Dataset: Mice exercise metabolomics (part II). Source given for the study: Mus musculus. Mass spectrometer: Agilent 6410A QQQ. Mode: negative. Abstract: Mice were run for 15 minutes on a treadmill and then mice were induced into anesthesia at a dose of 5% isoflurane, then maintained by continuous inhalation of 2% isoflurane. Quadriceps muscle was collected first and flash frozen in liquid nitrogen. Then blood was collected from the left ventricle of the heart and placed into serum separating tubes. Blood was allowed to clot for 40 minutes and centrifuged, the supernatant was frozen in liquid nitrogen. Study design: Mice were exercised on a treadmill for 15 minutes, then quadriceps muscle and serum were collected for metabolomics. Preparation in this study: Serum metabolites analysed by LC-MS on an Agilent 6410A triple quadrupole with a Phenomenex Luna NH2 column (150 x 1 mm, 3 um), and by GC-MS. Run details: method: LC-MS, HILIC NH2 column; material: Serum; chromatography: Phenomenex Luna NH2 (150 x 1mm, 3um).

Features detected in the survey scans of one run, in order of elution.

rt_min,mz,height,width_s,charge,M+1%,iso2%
26.04,212.932,7.5e2,44,-,-,-
26.07,152.944,1.2e3,68,-,-,-
26.07,880.027,7.5e2,6,-,-,-
26.07,191.023,7.1e2,8,-,-,-
26.07,195.036,7.0e2,27,-,-,-
26.09,276.937,1.5e3,45,-,-,-
26.09,173.082,9.5e2,54,-,-,-
26.12,395.871,1.5e3,84,-,-,-
26.12,352.862,1.2e3,41,-,-,-
26.12,880.015,7.4e2,6,-,-,-
26.14,500.841,1.0e3,38,-,-,-
26.17,261.061,1.5e3,36,-,-,-
26.17,297.827,1.4e3,75,-,-,-
26.17,398.867,1.2e3,44,-,-,-
26.17,176.985,9.0e2,28,-,-,-
26.17,339.041,7.0e2,14,-,-,-
26.19,806.990,1.0e3,71,-,-,-
26.20,137.940,9.3e2,20,-,-,-
26.20,176.934,8.5e2,20,-,-,-
26.20,294.895,7.9e2,20,-,-,-
26.20,256.241,7.4e2,31,-,-,-
26.22,311.915,1.5e3,15,-,-,-
26.22,253.024,1.4e3,26,-,-,-
26.22,177.046,1.2e3,13,-,-,-
26.22,350.862,8.9e2,26,-,-,-
26.24,285.052,1.3e3,35,-,-,-
26.24,705.994,9.0e2,52,-,-,-
26.24,248.049,7.2e2,35,-,-,-
26.25,356.999,7.8e2,36,-,-,-
26.25,192.074,7.4e2,9,-,-,-
26.25,122.975,7.4e2,23,-,-,-
26.29,412.825,7.4e2,39,-,-,-
26.29,517.854,7.3e2,43,-,-,-
26.30,260.927,1.5e3,5,-,-,-
26.30,211.934,8.6e2,48,-,-,-
26.30,195.039,6.9e2,5,-,-,-
26.34,283.270,1.5e3,25,-,-,-
26.34,257.825,9.6e2,15,-,-,-
26.35,414.879,1.7e3,220,-,-,-
26.35,370.872,1.1e3,23,-,-,-
26.37,290.902,1.3e3,7,-,-,-
26.37,176.931,7.2e2,12,-,-,-
26.40,143.112,8.8e2,65,-,-,-
26.42,433.300,7.4e2,5,-,-,-
26.44,209.938,1.7e3,26,-,-,-
26.44,442.871,9.4e2,30,-,-,-
26.44,297.830,9.3e2,8,-,-,-
26.44,211.939,7.7e2,19,-,-,-
26.45,285.049,1.2e3,9,-,-,-
26.45,442.875,8.9e2,17,-,-,-
26.47,272.888,1.7e3,63,-,-,-
26.49,313.912,1.7e3,57,-,-,-
26.49,311.916,1.5e3,10,-,-,-
26.49,290.906,9.0e2,5,-,-,-
26.50,260.926,1.5e3,10,-,-,-
26.52,209.072,1.1e3,30,-,-,-
26.54,198.963,1.4e3,13,-,-,-
26.54,289.918,8.2e2,10,-,-,-
26.54,176.989,7.4e2,18,-,-,-
26.55,294.898,9.8e2,12,-,-,-
26.55,122.980,7.0e2,6,-,-,-
26.57,276.935,1.4e3,23,-,-,-
26.57,358.887,6.9e2,41,-,-,-
26.59,157.127,1.7e3,130,-,-,-
26.59,285.052,1.5e3,11,-,-,-
26.59,313.917,1.3e3,7,-,-,-
26.59,331.922,1.0e3,23,-,-,-
26.59,248.052,8.2e2,8,-,-,-
26.60,260.924,1.2e3,7,-,-,-
26.60,370.877,7.3e2,35,-,-,-
26.60,316.896,7.0e2,18,-,-,-
26.62,380.907,1.2e3,17,-,-,-
26.62,177.048,1.1e3,16,-,-,-
26.62,195.816,7.3e2,16,-,-,-
26.64,193.058,1.4e3,15,-,-,-
26.64,174.064,1.1e3,32,-,-,-
26.64,472.250,7.0e2,13,-,-,-
26.65,325.025,1.2e3,31,-,-,-
26.65,318.892,1.1e3,23,-,-,-
26.65,380.912,1.1e3,27,-,-,-
26.65,329.927,1.0e3,48,-,-,-
26.67,338.899,1.6e3,11,1,36,-
26.67,177.044,1.2e3,24,-,-,-
26.67,173.083,1.1e3,26,-,-,-
26.67,263.059,8.7e2,7,-,-,-
26.67,441.874,7.7e2,7,-,-,-
26.67,501.267,7.7e2,13,-,-,-
26.69,479.303,8.6e2,7,-,-,-
26.69,211.936,8.2e2,9,-,-,-
26.69,365.894,7.1e2,22,-,-,-
26.70,219.848,9.9e2,6,-,-,-
26.70,447.275,9.3e2,11,-,-,-
26.70,517.276,7.3e2,8,-,-,-
26.70,379.913,6.9e2,15,-,-,-
26.72,98.958,8.9e2,66,-,-,-
26.72,176.934,7.4e2,21,-,-,-
26.72,350.864,7.3e2,33,-,-,-
26.74,276.940,1.2e3,28,-,-,-
26.75,299.824,1.5e3,37,-,-,-
26.75,289.915,1.1e3,5,-,-,-
